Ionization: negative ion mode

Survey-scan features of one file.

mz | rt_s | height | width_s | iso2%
286.907 | 67 | 1.9e1 | 8 | -
290.907 | 68 | 1.3e1 | 7 | -
167.021 | 69 | 2.8e1 | 5 | -
164.891 | 69 | 2.2e1 | 9 | -
764.223 | 69 | 1.6e1 | 5 | -
454.971 | 69 | 1.3e1 | 8 | -
116.929 | 73 | 1.8e1 | 22 | -
771.036 | 74 | 1.2e1 | 6 | -
246.937 | 77 | 3.0e1 | 14 | -
145.060 | 77 | 1.6e1 | 21 | -
284.121 | 78 | 1.3e1 | 14 | -
341.102 | 78 | 1.3e1 | 9 | -
259.017 | 80 | 1.1e1 | 5 | -
112.985 | 83 | 1.5e1 | 13 | -
137.009 | 83 | 1.4e1 | 41 | -
476.804 | 84 | 1.9e1 | 11 | -
597.097 | 85 | 1.3e1 | 7 | -
742.037 | 86 | 1.2e1 | 4 | -
163.889 | 86 | 8.1e0 | 9 | -
129.016 | 87 | 2.3e1 | 10 | -
620.016 | 88 | 3.0e1 | 8 | -
402.935 | 89 | 2.9e1 | 11 | -
143.894 | 90 | 1.3e1 | 13 | -
632.161 | 91 | 1.3e1 | 8 | -
275.921 | 93 | 1.4e1 | 7 | -
314.988 | 94 | 1.8e1 | 5 | -
194.050 | 94 | 1.3e1 | 8 | -
144.892 | 94 | 1.2e1 | 7 | -
273.922 | 95 | 2.5e1 | 8 | -
271.922 | 95 | 2.3e1 | 10 | -
178.843 | 95 | 1.4e1 | 8 | -
239.061 | 96 | 1.8e1 | 6 | -
239.936 | 96 | 1.2e1 | 6 | -
303.790 | 96 | 8.1e0 | 7 | -
198.952 | 97 | 2.1e1 | 6 | -
144.899 | 97 | 1.9e1 | 9 | -
166.910 | 97 | 1.7e1 | 8 | -
399.938 | 98 | 2.7e1 | 6 | -
571.870 | 98 | 2.6e1 | 8 | -
170.918 | 98 | 2.6e1 | 4 | -
690.873 | 98 | 2.5e1 | 7 | -
573.864 | 98 | 2.1e1 | 6 | -
545.827 | 98 | 1.6e1 | 8 | -
196.952 | 99 | 2.3e1 | 9 | -
308.777 | 99 | 1.2e1 | 10 | -
324.901 | 99 | 1.1e1 | 8 | -
285.939 | 100 | 1.7e1 | 5 | -
502.863 | 100 | 9.1e0 | 5 | -
116.928 | 101 | 2.1e1 | 9 | -
247.936 | 101 | 1.7e1 | 10 | -
246.856 | 101 | 1.5e1 | 12 | -
146.900 | 102 | 1.5e1 | 9 | -
307.781 | 102 | 1.1e1 | 9 | -
620.009 | 103 | 2.3e1 | 11 | -
116.960 | 103 | 1.1e1 | 10 | -
1409.072 | 111 | 2.7e1 | 4 | -
599.097 | 115 | 2.7e1 | 7 | -
246.933 | 118 | 2.3e1 | 12 | -
836.242 | 119 | 1.6e1 | 8 | -
244.856 | 119 | 8.6e0 | 7 | -
889.141 | 120 | 2.1e1 | 7 | -
158.890 | 122 | 2.6e1 | 13 | -
178.842 | 124 | 2.0e1 | 8 | -
144.895 | 125 | 2.0e1 | 9 | -
614.135 | 129 | 2.2e1 | 9 | -
140.898 | 129 | 1.2e1 | 14 | -
404.995 | 131 | 1.8e1 | 5 | -
178.844 | 132 | 1.7e1 | 20 | -
306.784 | 132 | 1.2e1 | 13 | -
247.938 | 135 | 1.5e1 | 9 | -
733.032 | 135 | 1.4e1 | 10 | -
272.088 | 136 | 3.0e1 | 9 | -
703.038 | 136 | 2.4e1 | 11 | -
683.067 | 136 | 1.7e1 | 6 | -
143.897 | 137 | 1.7e1 | 38 | -
705.016 | 137 | 1.7e1 | 14 | -
304.055 | 137 | 1.6e1 | 11 | -
302.784 | 138 | 1.4e1 | 10 | -
148.896 | 139 | 1.1e1 | 6 | -
240.863 | 140 | 1.3e1 | 14 | -
308.784 | 140 | 1.2e1 | 13 | -
140.897 | 140 | 1.0e1 | 6 | -
246.853 | 141 | 1.4e1 | 6 | -
909.301 | 143 | 1.3e1 | 5 | -
148.901 | 145 | 1.1e1 | 12 | -
468.962 | 147 | 7.1e0 | 6 | -
669.053 | 149 | 3.0e1 | 13 | -
697.013 | 150 | 1.3e1 | 8 | -
645.118 | 151 | 2.3e1 | 6 | -
140.899 | 151 | 1.5e1 | 19 | -
736.999 | 151 | 1.3e1 | 7 | -
522.034 | 151 | 8.1e0 | 8 | -
144.897 | 152 | 2.3e1 | 16 | -
145.894 | 152 | 1.2e1 | 10 | -
190.887 | 155 | 1.2e1 | 31 | -
664.055 | 157 | 1.4e1 | 6 | -
246.934 | 164 | 2.6e1 | 43 | -
645.097 | 165 | 1.9e1 | 9 | -
244.862 | 166 | 1.2e1 | 6 | -
148.901 | 167 | 9.1e0 | 10 | -
